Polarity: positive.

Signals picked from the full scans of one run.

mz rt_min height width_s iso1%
523.495 16.51 4.2e1 10 -
480.455 16.51 2.8e1 4 -
663.444 16.51 2.7e1 4 -
726.677 16.51 2.6e1 6 -
102.087 16.51 2.3e1 5 -
589.544 16.51 5.3e1 4 -
661.623 16.51 5.2e1 3 -
629.568 16.51 4.8e1 14 -
583.594 16.51 4.7e1 21 -
699.638 16.51 3.0e1 4 -
495.456 16.51 2.5e1 7 -
466.448 16.51 2.4e1 5 -
707.491 16.51 2.2e1 5 -
711.619 16.51 2.0e1 5 -
501.404 16.51 1.4e1 4 -
649.636 16.52 7.2e1 6 -
561.512 16.52 3.6e1 3 -
687.627 16.52 3.4e1 7 -
184.986 16.52 2.2e1 4 -
557.572 16.52 1.9e1 6 -
838.805 16.52 1.6e1 4 -
512.515 16.53 5.9e1 4 -
591.550 16.53 5.5e1 2 -
718.709 16.53 4.2e1 4 -
401.931 16.53 2.7e1 3 -
478.433 16.53 2.3e1 8 -
450.392 16.53 1.3e1 4 -
546.490 16.54 5.5e1 10 -
508.480 16.54 5.2e1 12 -
569.570 16.54 5.0e1 13 -
655.583 16.54 3.8e1 9 -
441.336 16.54 3.4e1 3 -
584.601 16.54 3.2e1 5 -
443.336 16.54 3.0e1 7 -
507.467 16.54 2.3e1 4 -
143.962 16.54 1.8e1 3 -
553.538 16.55 5.6e1 5 -
675.632 16.55 4.7e1 5 -
532.469 16.55 4.7e1 4 -
677.671 16.55 4.5e1 6 -
601.542 16.55 4.4e1 14 -
338.333 16.55 4.2e1 4 -
572.504 16.55 4.2e1 4 -
469.920 16.55 4.1e1 9 -
535.492 16.55 3.9e1 11 -
732.725 16.55 3.4e1 8 -
702.863 16.55 2.9e1 7 -
676.655 16.56 6.8e1 4 -
579.563 16.56 6.2e1 10 -
510.496 16.56 5.7e1 7 -
542.560 16.56 4.7e1 14 -
525.511 16.56 4.3e1 18 -
528.542 16.56 4.1e1 8 -
626.538 16.56 3.0e1 3 -
697.624 16.56 3.0e1 6 -
112.017 16.56 2.7e1 10 -
721.676 16.56 2.2e1 5 -
685.435 16.56 2.2e1 8 -
609.606 16.57 5.8e1 7 -
556.573 16.57 4.1e1 6 -
682.620 16.57 3.4e1 5 -
691.677 16.57 3.3e1 6 -
484.476 16.57 3.2e1 5 -
624.187 16.57 2.2e1 6 -
454.437 16.57 1.8e1 3 -
870.761 16.57 1.4e1 6 -
591.560 16.57 6.7e1 16 -
610.184 16.57 5.9e1 5 -
567.563 16.57 5.9e1 3 -
413.276 16.57 5.5e1 5 -
615.551 16.57 4.2e1 5 -
530.465 16.57 2.3e1 3 -
516.442 16.57 1.8e1 6 -
171.146 16.57 1.4e1 6 -
526.523 16.58 7.0e1 8 -
614.547 16.58 6.0e1 13 -
689.660 16.58 4.4e1 11 -
653.666 16.58 3.5e1 5 -
634.868 16.58 3.4e1 18 -
624.204 16.58 2.4e1 5 -
357.256 16.58 1.5e1 6 -
612.528 16.59 4.8e1 7 -
643.584 16.59 4.4e1 10 -
704.672 16.59 4.3e1 6 -
708.716 16.59 3.6e1 3 -
521.485 16.59 3.3e1 7 -
313.231 16.59 2.7e1 3 -
385.290 16.59 2.5e1 3 -
610.175 16.60 6.3e1 8 56
642.580 16.60 5.9e1 6 -
637.622 16.60 5.9e1 4 -
659.621 16.60 4.0e1 5 -
393.296 16.60 2.7e1 3 -
802.777 16.60 2.3e1 10 -
838.821 16.60 2.0e1 4 -
639.547 16.60 1.8e1 4 -
617.561 16.61 5.1e1 3 -
700.662 16.61 4.8e1 4 -
651.666 16.61 4.3e1 5 -
136.023 16.61 2.3e1 6 -
574.521 16.62 7.0e1 19 -
609.596 16.62 6.3e1 7 -
678.666 16.62 6.2e1 6 -
537.509 16.62 4.8e1 8 -
570.587 16.62 4.7e1 5 -
684.622 16.62 4.2e1 10 -
611.493 16.62 2.2e1 4 -
633.594 16.62 6.3e1 4 -
663.634 16.62 5.2e1 3 -
573.501 16.62 4.8e1 13 -
569.578 16.62 4.7e1 9 -
129.988 16.62 4.1e1 7 -
146.983 16.62 4.0e1 5 -
716.680 16.62 3.5e1 4 -
494.466 16.62 3.1e1 3 -
702.854 16.62 2.9e1 3 -
427.289 16.62 2.7e1 3 -
674.655 16.63 6.6e1 4 -
631.585 16.63 5.8e1 6 -
551.529 16.63 5.3e1 21 -
718.698 16.63 4.7e1 5 -
485.369 16.63 4.6e1 6 -
544.478 16.63 3.0e1 4 -
519.456 16.63 2.6e1 4 -
663.476 16.63 2.6e1 4 -
495.458 16.63 2.3e1 7 -
170.096 16.63 2.2e1 24 -
186.147 16.63 2.1e1 15 -
454.443 16.63 2.0e1 4 -
585.600 16.63 1.5e1 5 -
691.664 16.64 3.9e1 5 -
443.330 16.64 3.8e1 7 -
353.295 16.64 3.6e1 4 -
482.466 16.64 3.5e1 4 -
728.698 16.64 3.1e1 7 -
750.763 16.64 1.8e1 3 -
543.559 16.64 1.5e1 4 -
662.650 16.65 7.3e1 12 -
676.665 16.65 7.1e1 5 -
600.539 16.65 5.1e1 8 -
397.318 16.65 4.8e1 9 -
586.533 16.65 4.7e1 4 -
661.641 16.65 4.6e1 7 -
441.347 16.65 3.5e1 4 -
504.453 16.65 3.0e1 19 -
407.328 16.65 2.7e1 5 -
705.493 16.65 1.3e1 6 -
661.627 16.66 5.2e1 5 -
665.663 16.66 5.1e1 10 -
498.899 16.66 4.7e1 17 -
530.456 16.66 2.7e1 3 -
102.126 16.66 1.4e1 7 -
637.621 16.67 5.9e1 3 -
494.461 16.67 3.5e1 11 -
683.619 16.67 3.1e1 7 -
543.441 16.67 2.6e1 4 -
731.706 16.67 1.9e1 6 -
517.440 16.67 1.8e1 7 -
540.540 16.68 6.5e1 9 50
167.032 16.68 5.3e1 3 -
555.547 16.68 3.8e1 4 -
528.528 16.68 3.5e1 4 -
760.726 16.68 2.9e1 5 -
513.512 16.68 2.4e1 5 -
462.851 16.68 1.9e1 5 -
481.250 16.68 1.6e1 3 -
149.933 16.68 1.4e1 4 -
651.642 16.68 6.4e1 10 -
560.506 16.68 5.4e1 10 -
146.981 16.68 4.2e1 20 -
698.642 16.68 3.4e1 4 -
712.671 16.68 2.9e1 4 -
518.460 16.68 2.8e1 4 -
470.456 16.68 1.7e1 5 -
593.568 16.69 7.0e1 14 -
783.572 16.69 6.6e1 3 -
545.478 16.69 3.3e1 6 -
519.446 16.69 3.1e1 5 -
326.877 16.69 2.3e1 5 -
490.430 16.69 1.9e1 6 -
619.429 16.69 1.5e1 3 -
672.630 16.70 6.1e1 16 -
628.578 16.70 5.9e1 9 -
512.513 16.70 5.3e1 7 -
532.482 16.70 4.8e1 12 -
732.730 16.70 3.6e1 3 -
542.558 16.70 3.1e1 3 -
742.715 16.70 2.4e1 3 -
697.636 16.70 2.3e1 6 -
569.456 16.70 1.5e1 5 -
678.686 16.71 6.4e1 5 -
563.521 16.71 6.1e1 21 -
629.558 16.71 4.8e1 8 -
730.691 16.71 3.6e1 5 -
558.505 16.71 3.3e1 3 -
399.305 16.71 3.2e1 6 -
758.735 16.71 2.1e1 4 -
265.965 16.72 7.2e1 5 -
546.502 16.72 4.5e1 5 -
338.341 16.72 3.8e1 13 -
